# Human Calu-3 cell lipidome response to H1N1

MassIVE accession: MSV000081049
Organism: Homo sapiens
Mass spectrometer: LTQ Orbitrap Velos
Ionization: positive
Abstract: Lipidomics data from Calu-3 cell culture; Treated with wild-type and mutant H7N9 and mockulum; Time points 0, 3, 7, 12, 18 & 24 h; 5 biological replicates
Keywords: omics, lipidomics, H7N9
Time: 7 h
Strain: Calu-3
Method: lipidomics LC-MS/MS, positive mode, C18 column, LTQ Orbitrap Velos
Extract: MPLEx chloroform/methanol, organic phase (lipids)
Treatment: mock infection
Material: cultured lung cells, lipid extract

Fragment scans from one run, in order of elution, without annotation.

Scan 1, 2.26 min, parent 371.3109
110.9974 (3), 128.9346 (26), 146.9749 (18), 241.1118 (27), 259.1123 (100), 355.0301 (16)

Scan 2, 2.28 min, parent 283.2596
95.0844 (35), 97.1001 (17), 107.0838 (13), 109.0997 (44), 121.0994 (20), 123.1150 (17), 133.0841 (24), 135.1148 (20), 149.1301 (16), 227.9229 (22), 265.2109 (12), 265.2469 (13), 278.8096 (27), 283.2595 (100)

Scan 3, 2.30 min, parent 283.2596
133.1110 (4), 151.0887 (5), 177.1354 (11), 195.1854 (3), 199.2349 (6), 219.0967 (3), 223.1299 (7), 227.1870 (3), 241.0749 (6), 247.0994 (23), 248.2219 (7), 255.1394 (3), 265.1669 (100), 266.2873 (14)

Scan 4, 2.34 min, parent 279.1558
95.0844 (19), 109.1000 (17), 119.0803 (14), 121.0992 (17), 124.0939 (10), 149.0213 (100), 179.0323 (19), 183.0283 (9), 198.8943 (13), 229.9194 (15), 243.2067 (11), 261.1790 (11), 261.2162 (19), 263.0981 (11)

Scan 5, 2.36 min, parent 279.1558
149.0321 (26), 165.1476 (2), 166.9709 (17), 181.0137 (2), 205.0938 (100), 219.0053 (3), 223.0417 (6), 233.2131 (4), 237.9372 (8), 243.2637 (6), 251.0706 (6), 261.1095 (25), 262.0220 (5)

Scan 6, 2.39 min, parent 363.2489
99.0600 (26), 148.9738 (15), 247.0388 (100), 265.1289 (20), 304.0220 (3), 305.1021 (2), 345.1052 (16), 346.0672 (4)

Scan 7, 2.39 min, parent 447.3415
149.0211 (18), 164.1749 (5), 174.1410 (4), 176.1476 (4), 178.2294 (6), 179.0329 (17), 181.0317 (10), 198.0832 (4), 318.8523 (20), 356.8943 (17), 358.8945 (49), 372.3664 (5), 407.7830 (100), 417.7812 (22)

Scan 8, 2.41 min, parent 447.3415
85.1190 (25), 99.1343 (8), 141.1596 (70), 149.0433 (9), 288.3320 (10), 289.1332 (100), 307.2347 (66), 349.0496 (21), 386.9329 (9), 389.3076 (8), 403.4128 (8), 429.2653 (33), 430.3692 (23), 431.1139 (67)

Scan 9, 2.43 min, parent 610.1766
149.0427 (50), 167.0532 (9), 221.0812 (64), 225.0404 (6), 239.0915 (22), 266.9952 (14), 281.0475 (37), 285.0060 (93), 299.0576 (40), 344.9723 (13), 355.0651 (100), 400.9796 (29), 415.0312 (6), 418.9908 (12)

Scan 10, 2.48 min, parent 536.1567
147.0634 (5), 149.0428 (64), 167.0535 (11), 221.0814 (16), 223.0603 (12), 225.0391 (5), 281.0472 (91), 299.0577 (100), 326.9615 (9), 341.0137 (12), 344.9721 (21), 355.0638 (4), 359.0228 (14), 415.0312 (53)

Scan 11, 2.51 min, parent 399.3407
98.9827 (7), 101.0586 (36), 101.0950 (13), 111.0428 (84), 129.0531 (61), 143.0083 (17), 157.0518 (7), 175.0626 (9), 199.0702 (100), 255.1919 (10), 278.8462 (7), 299.1580 (29), 300.8315 (18), 366.8524 (4)

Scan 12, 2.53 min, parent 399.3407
111.1032 (4), 129.0557 (10), 199.0930 (13), 255.1034 (100), 273.1104 (24), 299.1371 (81), 300.9587 (6), 323.8701 (3), 341.1866 (2), 355.1940 (3), 358.1134 (2), 381.1129 (12), 382.1202 (9), 389.9946 (5)

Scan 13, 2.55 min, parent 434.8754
208.9574 (3), 210.8856 (10), 212.8958 (4), 320.8469 (35), 322.8645 (100), 324.9085 (41), 337.0467 (4), 349.0976 (2), 363.1012 (2), 375.2085 (2), 377.2776 (2), 417.0661 (9), 419.9471 (3)

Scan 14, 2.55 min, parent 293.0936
132.0638 (18), 160.0583 (100), 247.0889 (5), 293.0932 (17)

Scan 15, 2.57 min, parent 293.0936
159.9679 (100), 183.0793 (3), 220.9656 (4), 247.0918 (20), 248.0698 (3), 251.9158 (5), 257.1687 (3), 265.2309 (3), 271.9305 (3), 275.1287 (32), 276.0044 (4)

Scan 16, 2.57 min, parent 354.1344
103.0741 (14), 131.0322 (53), 251.0053 (2), 261.0184 (8), 303.9051 (30), 312.9053 (7), 313.9013 (5), 321.9156 (34), 330.9157 (100), 331.9111 (78), 340.9113 (11), 341.9061 (9)

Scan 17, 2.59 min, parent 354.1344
103.0123 (14), 130.9809 (21), 175.1339 (21), 247.0729 (100), 265.1810 (8), 279.2517 (8), 296.1080 (7), 308.2045 (16), 309.1129 (17), 310.0278 (29), 318.2243 (9), 319.1307 (14), 336.0812 (83), 337.0430 (92)

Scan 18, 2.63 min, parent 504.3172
319.1056 (7), 375.1671 (100), 431.2285 (66), 458.6718 (8), 468.6655 (3), 487.2906 (18)

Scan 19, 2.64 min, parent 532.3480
319.1049 (4), 375.1674 (100), 431.2288 (84), 487.2904 (31), 532.3481 (5)

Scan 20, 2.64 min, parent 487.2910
319.1052 (20), 375.1673 (100), 431.2288 (14)

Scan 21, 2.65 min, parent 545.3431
398.3985 (13), 489.1780 (17), 499.2487 (15), 500.3604 (19), 504.8300 (21), 510.3293 (21), 513.1262 (23), 515.5840 (19), 527.3286 (100), 528.3003 (61), 534.1895 (32), 536.8315 (15), 538.7738 (32), 541.2288 (18)

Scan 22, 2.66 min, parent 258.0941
104.0773 (35), 133.1114 (18), 166.1813 (5), 179.0751 (33), 186.1760 (4), 197.9411 (6), 212.1178 (8), 213.1695 (8), 222.0346 (9), 223.0618 (45), 226.2523 (8), 230.0773 (7), 240.0806 (100), 241.1603 (36)

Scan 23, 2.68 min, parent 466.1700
337.0188 (20), 393.0812 (100), 449.1418 (10)

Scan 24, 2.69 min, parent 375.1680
263.0434 (47), 319.1051 (100), 375.1673 (55)

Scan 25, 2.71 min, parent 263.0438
89.1055 (15), 151.1089 (8), 156.0467 (8), 161.1949 (8), 182.9817 (15), 191.0555 (20), 203.1049 (9), 207.2497 (5), 217.0488 (18), 219.1678 (20), 221.1565 (14), 227.0583 (5), 245.2222 (100)

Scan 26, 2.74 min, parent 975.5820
319.1049 (11), 320.1084 (10), 375.1671 (94), 376.1708 (100), 377.1730 (36), 431.2286 (30), 432.2319 (48), 433.2352 (21), 487.2898 (4), 488.2928 (7), 489.2983 (5)

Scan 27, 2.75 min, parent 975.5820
263.0186 (5), 264.0395 (4), 319.0760 (10), 320.1045 (8), 321.0397 (3), 375.1790 (46), 376.1601 (49), 377.1411 (17), 431.2306 (33), 432.2311 (43), 433.2483 (19), 487.3207 (60), 488.3260 (100), 489.2976 (58)

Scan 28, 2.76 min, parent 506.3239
114.0898 (12), 212.7540 (3), 246.0959 (3), 306.9781 (4), 310.0648 (3), 320.1082 (4), 321.1110 (8), 375.1629 (17), 376.1705 (83), 377.1732 (100), 393.0740 (4), 432.2337 (22), 433.2353 (72), 489.2961 (17)

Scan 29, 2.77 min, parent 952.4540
601.6746 (4), 692.7047 (5), 701.2163 (4), 867.4432 (4), 878.2393 (6), 888.0950 (5), 896.4746 (5), 897.2821 (5), 915.6830 (8), 916.3884 (5), 917.1273 (11), 925.4730 (8), 934.5209 (49), 935.4269 (100)

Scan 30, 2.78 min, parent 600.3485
210.1054 (5), 370.0833 (6), 453.9712 (10), 474.4464 (5), 475.8761 (5), 507.3830 (5), 543.2694 (7), 544.2822 (100), 545.0513 (8), 556.2172 (5), 565.9521 (11), 573.2325 (12), 582.3287 (22), 583.4918 (53)

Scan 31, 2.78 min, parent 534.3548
114.0900 (10), 319.1042 (6), 320.1092 (13), 321.1111 (9), 375.1669 (17), 376.1707 (77), 377.1732 (100), 432.2311 (14), 433.2351 (35), 489.2966 (6)

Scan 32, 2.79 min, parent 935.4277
182.1038 (6), 211.9908 (7), 263.0341 (7), 300.8534 (6), 319.1038 (14), 355.7937 (7), 375.1688 (100), 393.0773 (6), 431.2281 (30), 487.2874 (6), 597.0980 (6), 647.6694 (7), 703.4094 (6), 823.2526 (9)

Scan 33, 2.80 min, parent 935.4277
263.1275 (2), 319.1071 (5), 375.1803 (42), 431.2215 (35), 449.2330 (4), 487.3004 (100)

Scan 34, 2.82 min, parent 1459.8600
437.7654 (8), 444.1566 (7), 681.9874 (8), 804.4346 (7), 823.9706 (9), 870.9536 (6), 964.4677 (10), 983.2607 (24), 1097.0927 (7), 1183.6477 (11), 1271.5573 (5), 1349.8591 (21), 1434.8485 (31), 1449.1769 (100)

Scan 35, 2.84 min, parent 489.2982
147.1162 (4), 159.9288 (4), 170.1950 (4), 249.9682 (4), 263.0443 (7), 264.0467 (21), 265.0490 (19), 319.1047 (24), 320.1083 (71), 321.1112 (71), 375.1529 (5), 376.1704 (71), 377.1730 (100), 429.2008 (6)

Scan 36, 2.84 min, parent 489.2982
376.1653 (6), 377.1823 (10), 431.2938 (3), 432.2930 (29), 433.2583 (100)

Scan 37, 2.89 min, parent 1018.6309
476.7249 (13), 533.1340 (25), 570.2438 (11), 602.4257 (13), 752.5240 (11), 754.8004 (12), 920.4789 (20), 953.2816 (22), 963.0604 (20), 963.7114 (12), 974.4648 (13), 982.6073 (26), 1000.4989 (85), 1001.5081 (100)

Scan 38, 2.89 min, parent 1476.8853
667.9461 (25), 721.6153 (49), 991.3365 (23), 997.5175 (70), 1011.1288 (48), 1015.5825 (31), 1145.5653 (30), 1164.9094 (28), 1300.4349 (24), 1354.7130 (46), 1422.6289 (41), 1434.2073 (62), 1459.5776 (55), 1463.1962 (100)

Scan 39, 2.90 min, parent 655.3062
175.0132 (3), 181.0237 (15), 227.0436 (3), 231.0751 (3), 257.0537 (3), 283.1057 (13), 313.1158 (39), 331.1265 (3), 369.1779 (49), 487.1218 (16), 543.1833 (100), 599.2452 (72), 655.3064 (17)

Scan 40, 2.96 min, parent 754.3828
268.0502 (64), 393.1413 (22), 617.5867 (54), 628.7483 (22), 656.6682 (43), 701.2603 (23), 710.3690 (41), 717.2885 (27), 722.2430 (30), 728.9481 (26), 735.7074 (65), 736.5695 (100), 737.4894 (65), 745.1448 (45)

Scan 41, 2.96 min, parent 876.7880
95.0844 (16), 97.1000 (9), 109.0998 (12), 111.1153 (4), 121.0996 (8), 123.1154 (6), 135.1150 (8), 137.1304 (4), 239.2332 (7), 247.2384 (6), 265.2490 (17), 577.5106 (100), 603.5258 (43), 605.5390 (4)

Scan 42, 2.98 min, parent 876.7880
549.5397 (3), 575.4973 (2), 577.5002 (100), 578.2372 (4), 603.5867 (37), 605.6543 (3), 859.7635 (16)

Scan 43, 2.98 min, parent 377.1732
263.0430 (6), 264.0465 (21), 265.0487 (27), 270.2383 (2), 319.1058 (3), 320.1083 (34), 321.0243 (3), 321.1108 (100), 377.1726 (91)

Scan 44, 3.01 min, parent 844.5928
184.0453 (5), 306.2718 (4), 487.2590 (4), 659.5760 (100), 660.1983 (5), 661.2728 (4), 668.5150 (4), 681.8064 (4), 728.7283 (5), 778.4963 (7), 809.7576 (6), 826.8759 (19), 827.6216 (11), 835.4501 (11)

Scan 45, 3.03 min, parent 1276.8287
648.1915 (11), 673.2592 (15), 743.0425 (22), 828.4576 (18), 976.7742 (34), 1042.7036 (15), 1099.6284 (14), 1122.2699 (12), 1144.6931 (11), 1155.8634 (29), 1197.6034 (12), 1222.3042 (31), 1258.6865 (17), 1259.5704 (100)

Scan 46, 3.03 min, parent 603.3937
93.0687 (22), 95.0844 (100), 97.1000 (45), 107.0841 (24), 109.0999 (74), 111.1154 (30), 114.0901 (14), 116.0690 (63), 121.0996 (69), 123.1154 (28), 135.1149 (60), 149.1305 (33), 247.2387 (20), 265.2488 (35)

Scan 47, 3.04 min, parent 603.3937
263.3024 (7), 265.2131 (21), 489.3788 (6), 529.6399 (12), 536.2574 (5), 545.4100 (100), 568.4160 (16), 571.1448 (6), 580.9489 (13), 585.3095 (36), 586.3932 (34), 590.4941 (9), 594.2945 (20), 597.7601 (6)

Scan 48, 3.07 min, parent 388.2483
131.0684 (2), 133.0843 (100), 177.1097 (26), 221.1355 (3), 283.1716 (4), 327.1969 (5), 371.2228 (18)

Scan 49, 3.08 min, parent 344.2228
133.0843 (100), 177.1097 (28), 195.1192 (2), 221.1351 (5), 239.1454 (7), 283.1711 (8), 327.0352 (86), 327.1968 (75)

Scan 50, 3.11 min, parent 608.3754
131.0685 (7), 133.0842 (100), 175.0939 (5), 177.1096 (22), 221.1350 (2)

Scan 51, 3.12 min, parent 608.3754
177.0630 (17), 199.1207 (47), 267.2633 (54), 341.0654 (22), 343.0439 (24), 393.1609 (18), 443.8671 (19), 445.0878 (60), 451.2025 (15), 514.8674 (15), 523.0789 (21), 552.5782 (17), 602.8381 (100), 604.1520 (31)

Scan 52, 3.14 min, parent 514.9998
104.9911 (36), 186.9929 (100), 268.9948 (52)

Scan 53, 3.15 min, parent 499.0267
104.9910 (48), 171.0193 (19), 186.9928 (100), 253.0211 (19), 268.9947 (47)

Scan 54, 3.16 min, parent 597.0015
104.9911 (53), 186.9928 (100), 268.9948 (30)

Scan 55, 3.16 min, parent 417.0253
104.9911 (84), 171.0193 (20), 186.9928 (100), 253.0209 (5), 268.9946 (9)

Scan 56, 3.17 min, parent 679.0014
104.9909 (10), 186.9927 (44), 268.9947 (100)

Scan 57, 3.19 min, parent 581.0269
104.9911 (40), 171.0195 (9), 186.9929 (100), 253.0213 (16), 268.9949 (74)

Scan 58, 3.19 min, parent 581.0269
268.9450 (3), 416.9895 (40), 432.9771 (61), 499.0051 (100), 514.9823 (4), 537.0496 (6)

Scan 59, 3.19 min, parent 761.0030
104.9910 (11), 186.9927 (43), 268.9947 (100)

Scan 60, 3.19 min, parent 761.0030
432.9272 (7), 514.9915 (21), 596.0654 (6), 596.9887 (100), 597.6718 (3), 678.3960 (4), 679.0300 (50), 702.9396 (9), 717.0144 (22)

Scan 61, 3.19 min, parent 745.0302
104.9911 (11), 186.9929 (39), 253.0215 (11), 268.9948 (100)

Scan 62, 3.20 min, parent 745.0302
417.0981 (4), 433.1175 (7), 499.0013 (11), 515.1098 (12), 579.7079 (3), 581.0353 (100), 596.9961 (66), 663.0227 (52), 679.1171 (3), 687.1183 (6), 700.1973 (3), 701.0587 (30), 716.1230 (4), 722.9202 (7)

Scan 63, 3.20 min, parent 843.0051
514.9124 (24), 515.5319 (3), 523.6807 (3), 597.1626 (5), 676.3054 (3), 679.0051 (100), 760.3926 (3), 761.0824 (39), 775.0532 (5), 777.0143 (3), 785.0570 (5), 799.1095 (9), 820.8145 (3), 825.6674 (3)

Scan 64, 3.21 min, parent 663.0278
104.9910 (16), 151.1799 (4), 186.9929 (62), 237.8144 (4), 238.9406 (6), 240.2413 (4), 253.0223 (11), 268.9945 (100), 331.1209 (4), 495.2484 (4), 533.1498 (4), 542.1260 (5)

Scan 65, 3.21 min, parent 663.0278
433.0414 (2), 499.0113 (98), 514.9550 (100), 551.4337 (2), 581.0541 (32), 605.0475 (5), 607.4647 (8), 619.0969 (20), 640.6450 (5)

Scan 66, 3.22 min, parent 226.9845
104.9910 (12), 128.9520 (2), 144.9828 (100), 186.9109 (2), 194.1129 (3), 195.0603 (7), 195.0961 (8), 195.1155 (2), 209.1117 (5), 226.9865 (3)

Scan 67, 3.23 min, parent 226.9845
63.0507 (9), 144.9625 (100), 169.1222 (3), 191.1992 (3), 194.0726 (6), 195.1024 (27), 209.1884 (29)

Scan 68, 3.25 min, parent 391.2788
113.1371 (23), 148.9214 (71), 166.9530 (18), 226.9148 (10), 261.1514 (18), 279.0790 (100), 308.9210 (4), 335.0836 (2), 346.9149 (9)

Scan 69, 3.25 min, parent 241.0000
104.9911 (100), 109.1001 (14), 135.1148 (10), 144.9827 (40), 183.8728 (8), 209.0753 (35), 213.8966 (11), 223.0886 (15), 223.1637 (12), 223.2014 (13)

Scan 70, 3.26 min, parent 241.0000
77.0548 (12), 104.9786 (5), 109.1035 (5), 133.0225 (4), 139.0845 (4), 145.0084 (14), 158.8949 (81), 181.0391 (8), 197.1621 (4), 205.1243 (23), 209.1011 (11), 223.1052 (100), 224.2562 (4), 226.9739 (48)

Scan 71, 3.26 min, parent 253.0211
104.9911 (100), 114.1214 (3), 116.9669 (8), 122.9928 (3), 128.9518 (19), 145.1518 (3), 171.0192 (6), 210.1757 (3), 229.9202 (7)

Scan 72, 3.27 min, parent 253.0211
105.1153 (9), 153.0142 (6), 165.1161 (5), 170.9678 (81), 187.0116 (18), 191.1014 (6), 192.9183 (18), 195.1068 (5), 207.2127 (14), 211.1815 (8), 217.1983 (30), 223.0656 (6), 235.2200 (100), 236.0963 (5)

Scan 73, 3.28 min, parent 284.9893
186.9768 (12), 203.0348 (48), 222.9016 (11), 226.9804 (22), 228.9602 (23), 239.2993 (23), 240.0782 (16), 241.0155 (91), 243.2678 (16), 253.0804 (39), 257.1809 (21), 266.2927 (23), 267.1754 (100), 268.1088 (11)

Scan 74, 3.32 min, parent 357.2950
97.8668 (3), 115.0375 (100), 115.8731 (3), 127.1711 (4), 128.9517 (49), 133.0474 (6), 144.9256 (7), 164.8544 (3), 167.8730 (4), 184.8673 (4), 186.9094 (8), 285.0072 (4), 287.0024 (17), 357.2992 (4)

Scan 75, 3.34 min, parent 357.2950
113.0641 (13), 114.9300 (35), 132.9491 (20), 227.0534 (21), 245.0952 (100), 325.0688 (2), 339.1201 (6), 340.0971 (5), 348.8947 (5)

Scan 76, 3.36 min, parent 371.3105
101.0585 (36), 111.0426 (100), 116.9667 (4), 128.9516 (34), 129.0529 (89), 133.0847 (5), 147.0633 (11), 149.0412 (4), 164.9276 (4), 195.0337 (13), 266.9960 (8), 285.0052 (36), 347.8453 (4), 355.0653 (18)

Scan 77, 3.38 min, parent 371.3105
111.0347 (3), 128.9946 (29), 146.9816 (23), 241.1479 (28), 259.1135 (100), 353.2552 (4), 354.4331 (4), 355.0544 (65), 356.0598 (4), 362.7082 (3)

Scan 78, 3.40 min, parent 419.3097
85.0417 (12), 127.0882 (65), 149.0171 (17), 275.1030 (100), 292.1232 (2), 293.1685 (50), 375.1146 (3), 401.2671 (12), 402.2168 (8)

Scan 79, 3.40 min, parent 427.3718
101.0585 (43), 111.0427 (100), 128.9518 (4), 129.0530 (76), 136.0600 (96), 147.0629 (6), 164.9185 (3), 185.1152 (3), 269.2074 (11), 330.0578 (3), 348.0657 (21)

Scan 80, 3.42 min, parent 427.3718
111.0387 (3), 128.9390 (16), 136.0074 (5), 141.0471 (2), 269.1407 (100), 287.1862 (26), 408.9989 (2), 410.1117 (3)

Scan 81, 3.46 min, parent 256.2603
85.0426 (4), 141.1664 (3), 156.1207 (3), 167.1664 (3), 195.1785 (7), 197.0643 (5), 201.0568 (3), 210.1809 (6), 213.0100 (4), 220.2443 (25), 220.9960 (6), 224.9923 (5), 238.2212 (100), 239.1560 (35)

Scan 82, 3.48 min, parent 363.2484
99.0834 (19), 149.0636 (20), 246.9815 (100), 265.1524 (21), 345.0336 (20), 346.1482 (4)

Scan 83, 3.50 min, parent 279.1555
148.9645 (22), 161.1443 (2), 167.1062 (18), 183.0868 (4), 197.2079 (3), 205.0247 (100), 223.0958 (6), 234.9710 (3), 243.1409 (6), 251.1112 (5), 261.1510 (22)

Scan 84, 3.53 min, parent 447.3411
141.0824 (55), 149.1543 (6), 289.1256 (100), 307.2184 (42), 328.1002 (4), 342.1094 (4), 348.9287 (4), 406.0618 (4), 425.3624 (4), 429.1213 (14), 430.1319 (19), 431.1777 (54), 437.9003 (5), 439.8500 (5)

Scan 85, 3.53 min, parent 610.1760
149.0426 (54), 221.0810 (69), 225.0401 (8), 239.0917 (22), 266.9948 (19), 268.9767 (5), 281.0471 (39), 285.0056 (100), 299.0572 (38), 326.9630 (7), 344.9714 (14), 355.0649 (87), 400.9787 (32), 418.9887 (14)

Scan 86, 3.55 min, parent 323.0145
98.9829 (3), 114.0899 (1), 209.1618 (4), 210.1653 (1), 226.1888 (1), 251.0302 (3), 295.0195 (4), 323.0144 (100)

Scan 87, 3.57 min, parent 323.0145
99.0875 (11), 135.1136 (8), 205.1031 (9), 207.1100 (15), 208.9599 (18), 210.8529 (100), 212.9005 (23), 239.2989 (8), 249.0103 (9), 263.2181 (16), 277.2025 (10), 290.9516 (14), 292.8258 (10), 305.1782 (37)

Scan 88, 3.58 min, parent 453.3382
114.0900 (2), 209.1620 (4), 228.1565 (2), 322.2449 (14), 340.2553 (4), 435.3274 (71), 453.3377 (100)

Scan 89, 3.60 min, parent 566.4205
114.0900 (1), 209.1620 (4), 228.1567 (1), 322.2448 (6), 341.2390 (2), 435.3273 (11), 453.3379 (5), 548.4100 (57), 566.4196 (100)

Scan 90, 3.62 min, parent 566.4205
322.2212 (6), 435.3127 (21), 436.3803 (3), 453.3239 (3), 548.4443 (100), 549.3934 (31)

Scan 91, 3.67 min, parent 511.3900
114.0899 (4), 133.0842 (3), 209.1619 (7), 226.1880 (3), 228.1562 (3), 322.2444 (22), 340.2555 (5), 435.3269 (89), 453.3374 (100)
